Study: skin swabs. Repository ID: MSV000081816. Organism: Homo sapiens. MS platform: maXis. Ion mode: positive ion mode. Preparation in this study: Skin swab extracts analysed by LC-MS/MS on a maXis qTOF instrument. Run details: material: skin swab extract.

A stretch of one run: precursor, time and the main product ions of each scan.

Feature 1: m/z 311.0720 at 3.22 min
107.047 17
140.036 17
156.081 38
157.054 26
165.090 20
170.053 57
189.014 13
200.854 14
215.106 16
218.023 100
218.078 27
228.119 14
231.142 24
241.037 18
249.114 18
264.928 22
274.075 17
309.142 34

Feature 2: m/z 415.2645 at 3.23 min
89.058 20
103.040 26
118.094 24
177.107 36
177.159 17
203.078 17
235.073 24
284.145 22
289.178 19
310.174 21
331.216 21
349.194 20
355.108 26
385.122 18
396.241 21
413.208 100
413.703 40
415.270 18

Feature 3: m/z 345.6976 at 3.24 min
89.056 66
101.040 21
103.018 30
118.051 30
133.082 61
147.048 100
148.050 23
177.111 86
183.103 83
184.095 38
189.092 26
191.072 22
221.137 34
228.112 23
233.014 25
250.134 24
304.968 29
330.091 22

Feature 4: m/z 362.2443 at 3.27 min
76.037 7
95.085 10
109.100 5
144.079 5
159.117 10
159.141 4
215.177 9
233.195 9
243.159 16
244.157 4
251.197 26
269.206 5
308.222 18
309.223 5
326.232 100
327.238 17
328.240 6
344.244 22

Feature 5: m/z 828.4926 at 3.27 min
134.091 40
177.108 100
178.112 57
221.145 44
301.135 42
309.223 38
317.119 31
327.232 31
377.223 41
396.273 36
438.177 38
696.122 49
708.653 39
747.055 34
767.142 36
793.955 60
812.519 43
826.798 53

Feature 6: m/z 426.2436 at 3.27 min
89.057 66
103.035 31
133.088 100
174.072 28
177.117 40
178.095 20
190.061 23
191.128 22
218.089 26
299.150 21
311.182 23
345.172 27
351.210 34
373.204 27
409.014 32
415.761 22
417.251 94
417.732 42

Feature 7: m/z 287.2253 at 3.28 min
82.945 12
159.095 9
181.119 10
184.169 100
215.114 10
219.066 14
228.120 6
229.124 11
247.069 14
267.265 6
268.169 10
285.280 13

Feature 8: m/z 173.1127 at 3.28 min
117.092 49
127.113 100
131.926 38
149.095 38
156.103 68

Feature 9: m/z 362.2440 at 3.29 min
76.040 4
135.117 8
144.078 6
159.131 4
187.141 6
233.188 14
234.194 5
243.164 5
251.200 14
252.163 4
280.233 4
308.224 26
311.157 4
326.191 5
326.233 100
327.233 20
328.249 6
344.247 7

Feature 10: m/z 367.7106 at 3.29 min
89.057 52
102.071 20
103.021 16
133.089 59
145.069 22
147.048 100
161.092 23
177.113 45
184.095 15
189.093 15
191.073 74
192.073 21
199.127 19
200.128 17
205.112 33
221.134 17
242.043 18
329.170 17

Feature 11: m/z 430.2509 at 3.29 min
89.059 54
90.061 6
103.041 10
107.067 7
133.085 100
133.107 6
134.091 9
135.089 10
156.104 7
177.110 54
178.113 12
191.092 13
199.125 7
199.180 6
221.137 11
228.122 20
295.195 6
327.198 7

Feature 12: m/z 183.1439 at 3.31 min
97.968 4
141.956 7
156.137 100
157.140 13
159.964 3

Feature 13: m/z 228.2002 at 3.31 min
105.036 17
117.089 17
149.058 100
156.139 17
183.147 76
184.139 56
191.184 27
204.049 23
209.187 15
211.094 76
212.086 20

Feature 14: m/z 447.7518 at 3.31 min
89.060 100
133.085 82
177.111 82
193.049 81
209.125 29
230.155 33
237.077 29
254.139 43
265.162 39
276.199 24
342.192 39
428.296 27
428.750 37
428.775 49
436.781 41
437.272 25
439.253 86
439.748 62

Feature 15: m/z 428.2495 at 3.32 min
80.055 23
87.046 14
111.072 15
133.086 100
147.097 18
155.096 21
161.114 16
177.114 48
195.137 16
203.125 14
239.143 15
268.181 18
283.176 27
340.214 16
345.198 16
376.037 16
413.171 14
417.739 14

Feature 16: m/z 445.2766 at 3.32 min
89.058 58
103.040 26
117.091 17
133.086 79
147.103 27
177.113 32
193.046 38
221.139 31
232.131 19
249.167 18
254.143 23
283.181 16
427.287 100
428.260 33
428.309 35
428.767 44
429.264 18
439.247 17

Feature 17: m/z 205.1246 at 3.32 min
102.050 44
119.013 41
178.121 100
178.998 27
186.112 41
188.130 47

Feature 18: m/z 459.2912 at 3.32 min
87.045 23
133.087 18
144.081 42
171.092 32
171.108 19
191.134 21
207.195 29
221.146 21
226.132 22
228.118 21
235.109 24
243.139 29
281.113 42
328.127 56
329.132 23
420.151 22
442.203 37
457.235 100

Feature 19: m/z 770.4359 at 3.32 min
145.070 75
147.045 52
148.050 59
177.087 48
191.070 100
191.112 81
192.070 60
239.105 53
269.171 47
314.178 65
373.118 47
405.190 56
423.115 52
443.186 53
474.064 50
751.188 72
764.896 51
768.414 80

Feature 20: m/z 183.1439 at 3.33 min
156.139 100
157.140 10
159.970 4
161.097 6

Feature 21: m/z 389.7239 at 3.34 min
89.059 40
117.038 18
121.031 17
140.068 23
145.070 47
147.049 90
161.090 36
162.091 22
173.074 19
175.098 16
177.110 100
189.094 42
192.070 16
205.125 27
249.143 32
272.146 16
304.167 20
309.197 17

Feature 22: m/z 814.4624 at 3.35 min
103.020 18
110.062 22
146.065 15
147.047 100
175.114 15
191.075 52
192.083 22
233.122 21
235.106 23
237.114 17
245.105 15
252.131 16
279.125 21
369.674 18
369.726 16
634.275 16
761.433 22
769.373 15

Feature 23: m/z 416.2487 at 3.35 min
115.076 44
147.048 68
161.090 40
177.104 39
205.112 36
227.108 34
227.131 56
228.117 68
230.154 46
257.072 57
265.159 44
301.688 36
352.251 37
368.718 34
371.203 34
388.683 38
389.732 65
390.234 100

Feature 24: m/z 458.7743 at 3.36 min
89.060 60
131.069 6
133.086 100
134.089 17
177.112 62
188.105 11
191.127 7
221.142 10
222.135 10
243.149 7
309.187 7
353.221 10
441.276 8
450.278 24
450.784 12
453.241 7
457.220 11
457.266 9

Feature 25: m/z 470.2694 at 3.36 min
89.058 62
101.075 18
133.085 100
177.115 100
187.104 21
205.141 16
240.108 15
254.144 34
274.188 15
287.174 18
288.683 17
340.214 16
397.241 15
450.287 25
451.275 23
461.265 54
461.756 31
462.385 16

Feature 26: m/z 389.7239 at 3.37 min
133.086 26
146.076 33
147.049 100
156.078 42
158.094 36
171.078 23
188.103 50
205.119 36
216.107 36
235.105 30
239.130 28
258.968 33
319.167 36
334.218 31
354.085 36
356.213 46
371.228 37
380.716 42

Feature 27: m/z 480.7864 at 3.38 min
89.059 69
102.067 6
133.084 100
134.090 10
177.111 51
199.126 15
210.114 8
221.138 45
243.149 9
265.165 13
353.214 16
371.225 6
397.244 11
472.283 11
472.780 6
479.242 10
479.279 8
480.793 6

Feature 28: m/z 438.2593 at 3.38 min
89.061 34
103.019 22
133.082 26
147.046 55
177.113 97
191.070 34
228.122 37
232.138 29
243.036 24
250.123 22
265.159 34
271.148 24
272.139 24
278.174 26
390.723 70
411.749 100
412.254 53
431.208 27

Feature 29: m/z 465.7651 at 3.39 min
101.059 18
103.035 27
131.070 18
133.091 32
136.081 19
177.114 36
178.090 15
178.118 15
189.063 18
195.093 26
205.102 19
239.121 18
311.665 22
330.232 15
366.132 15
455.243 18
463.252 100
464.251 41

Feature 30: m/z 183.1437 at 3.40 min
81.066 26
97.968 57
97.985 15
113.965 15
115.979 22
141.957 11
156.137 32
157.146 20
159.970 21
161.083 19
183.147 100

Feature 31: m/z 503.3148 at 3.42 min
89.060 50
103.041 8
133.086 100
155.102 8
177.111 55
178.114 6
219.121 12
221.145 9
239.151 6
254.150 9
261.167 6
283.174 9
309.188 7
371.219 9
397.242 7
494.283 8
501.256 21
501.758 12

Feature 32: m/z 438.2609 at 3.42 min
77.007 34
89.063 35
99.022 27
103.022 50
147.048 100
155.075 28
177.122 21
178.148 39
182.045 26
188.104 27
228.123 26
279.137 27
281.135 23
287.157 21
300.142 21
362.904 21
402.230 23
436.288 21

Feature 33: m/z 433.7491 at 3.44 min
118.094 30
131.071 27
133.085 54
147.047 100
148.047 26
165.054 27
184.091 34
191.070 39
199.123 31
228.120 86
233.120 25
235.101 32
236.102 25
249.141 41
250.137 25
259.088 31
348.229 26
384.288 25

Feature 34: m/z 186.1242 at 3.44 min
127.092 21
128.097 28
145.108 45
158.914 4
162.018 18
163.113 100
163.935 14
164.115 14
181.126 19
182.118 17

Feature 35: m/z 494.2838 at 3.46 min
83.043 66
89.062 77
133.088 60
147.045 93
204.172 55
221.141 99
282.117 67
351.169 60
367.174 66
425.125 62
452.278 73
469.783 63
477.251 68
478.788 68
485.289 64
488.296 57
491.736 90
494.289 100

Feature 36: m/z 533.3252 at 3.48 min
89.058 44
133.086 95
177.111 51
188.104 26
191.128 14
193.050 67
221.138 18
243.158 21
333.068 20
483.269 13
515.340 23
516.320 23
517.313 21
519.261 22
524.830 100
525.331 31
525.824 23
527.300 16

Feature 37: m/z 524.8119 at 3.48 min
89.060 74
102.061 13
117.093 15
131.072 19
133.085 100
164.102 16
177.114 72
188.100 21
199.133 13
221.144 22
239.148 13
287.186 14
353.213 15
414.766 14
494.811 11
516.321 12
522.263 13
523.280 12

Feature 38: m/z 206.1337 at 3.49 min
102.054 21
158.112 11
165.937 5
186.963 12
188.131 16
191.080 3
206.137 100

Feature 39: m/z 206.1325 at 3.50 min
76.075 77
91.054 97
104.077 100
188.132 100

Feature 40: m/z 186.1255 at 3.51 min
99.062 17
127.089 18
128.097 17
135.947 16
144.956 11
145.102 39
163.113 67
164.114 23
164.147 12
165.210 16
167.108 20
169.136 10
181.124 20
186.126 100

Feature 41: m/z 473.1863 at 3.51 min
131.068 69
142.940 72
199.088 100
205.163 63
222.080 92
253.135 100
289.036 72
297.118 62
302.170 72
362.022 69
371.235 67
372.158 74
374.270 60
386.265 77
420.271 71
425.160 69
431.911 61
456.204 92

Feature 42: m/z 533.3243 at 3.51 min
89.059 75
103.039 81
104.042 26
110.069 28
133.084 100
147.063 28
177.114 51
215.142 26
232.137 32
234.865 27
235.120 27
237.075 45
295.191 30
515.341 66
515.589 28
523.281 32
526.848 28
530.254 44

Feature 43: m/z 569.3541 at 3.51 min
105.072 45
133.083 59
174.977 37
175.094 35
177.106 47
178.120 41
221.136 50
237.141 37
290.137 39
305.077 52
437.132 36
441.270 46
463.794 36
472.007 48
549.820 50
557.765 36
560.858 100
561.347 42

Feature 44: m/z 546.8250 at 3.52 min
89.060 46
103.042 41
103.074 49
113.061 23
117.090 30
133.087 100
177.111 54
189.080 17
221.138 32
228.126 20
242.142 18
257.987 17
265.171 21
293.149 18
309.198 20
471.240 19
503.316 40
529.323 27

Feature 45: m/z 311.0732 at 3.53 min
113.136 19
125.094 24
147.043 37
156.076 100
159.114 28
163.078 25
175.112 24
191.107 23
195.122 24
207.096 27
221.135 32
231.138 21
233.067 22
250.116 25
273.145 34
278.052 32
290.007 25
295.191 22

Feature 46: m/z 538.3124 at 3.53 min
89.059 25
129.107 14
133.085 100
134.087 18
177.114 20
199.123 15
221.141 23
228.120 24
248.102 18
260.087 14
265.166 16
325.063 17
333.055 13
349.224 14
498.512 20
502.200 15
535.308 12
536.310 23

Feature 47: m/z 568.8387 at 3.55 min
87.041 21
89.059 71
102.067 13
133.064 13
133.086 100
134.088 18
159.098 19
177.113 66
185.127 13
221.139 63
252.165 12
265.163 47
331.115 16
414.267 12
437.093 13
441.268 21
560.353 40
561.336 17

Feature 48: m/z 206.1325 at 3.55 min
76.074 49
102.054 95
143.107 44
170.122 47
178.118 27
187.136 47
188.042 57
188.131 100
189.101 33

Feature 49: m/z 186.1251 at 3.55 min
99.070 24
127.093 19
128.093 16
130.903 6
145.101 40
163.113 100
164.107 20

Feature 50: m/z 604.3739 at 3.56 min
89.059 16
133.086 100
134.090 14
139.110 16
141.093 15
177.116 19
191.129 16
210.118 18
250.175 14
253.115 20
298.146 18
380.924 17
395.140 14
498.166 16
536.289 15
537.696 16
593.037 16
601.852 23

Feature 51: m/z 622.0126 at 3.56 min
133.083 39
145.083 27
177.112 46
225.930 38
234.083 30
244.925 32
246.921 35
289.936 28
349.183 27
350.038 30
369.134 36
399.094 32
401.178 28
540.012 60
558.211 40
592.132 43
619.941 43
620.415 100

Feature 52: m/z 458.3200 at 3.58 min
89.057 23
99.993 13
117.101 9
147.099 18
147.130 12
205.146 9
237.172 12
259.103 10
308.219 10
324.108 10
346.171 10
353.175 9
356.223 10
401.152 9
441.310 100
442.316 16
456.227 12
456.315 11

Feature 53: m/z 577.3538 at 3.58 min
103.039 67
113.062 34
116.067 35
133.086 100
177.109 35
187.095 38
193.048 52
215.130 35
221.128 29
237.074 33
283.170 33
285.066 35
305.161 31
333.203 33
367.199 29
453.244 31
563.272 69
573.299 33

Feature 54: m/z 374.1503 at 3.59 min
103.041 12
120.086 9
129.063 11
151.037 13
151.049 16
165.057 95
168.067 9
182.080 36
193.086 100
194.083 12
250.151 9
273.099 12
312.209 9
337.285 9
342.134 10
354.081 10
360.161 12
364.142 10

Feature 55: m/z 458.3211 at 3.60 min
89.060 16
117.090 21
147.091 12
177.108 15
188.102 16
205.139 17
245.191 11
275.165 12
325.222 17
360.140 9
383.260 9
396.243 13
417.012 13
430.748 13
441.305 100
442.306 25
451.207 10
456.314 11

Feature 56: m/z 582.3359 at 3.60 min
89.056 36
103.036 27
133.087 100
146.090 29
155.105 27
177.109 56
185.098 22
199.134 28
269.188 28
287.199 25
350.191 24
402.181 26
415.130 27
453.239 24
504.324 28
528.315 23
529.294 30
563.271 23

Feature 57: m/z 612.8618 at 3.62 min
89.053 19
101.076 14
131.067 15
133.086 100
175.102 16
177.117 38
210.118 18
221.139 37
228.123 16
265.163 15
276.147 18
344.224 15
482.204 15
524.048 16
570.203 16
593.264 17
610.310 24
611.324 18

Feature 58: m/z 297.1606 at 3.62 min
107.098 17
119.083 6
149.092 12
171.109 10
173.128 12
177.087 16
187.143 5
191.139 9
215.146 9
233.153 100
234.160 11
239.069 12
251.165 23
252.179 10
257.129 9
260.066 12
278.134 9
279.153 8

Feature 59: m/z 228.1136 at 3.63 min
191.142 51
210.138 58
212.090 100
219.136 37

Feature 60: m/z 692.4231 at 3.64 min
101.063 45
129.104 36
131.065 48
133.092 59
159.105 36
173.119 38
177.114 100
182.084 45
185.158 39
190.117 33
261.188 31
282.151 34
455.109 31
487.196 35
568.344 30
629.253 34
633.162 39
675.417 70
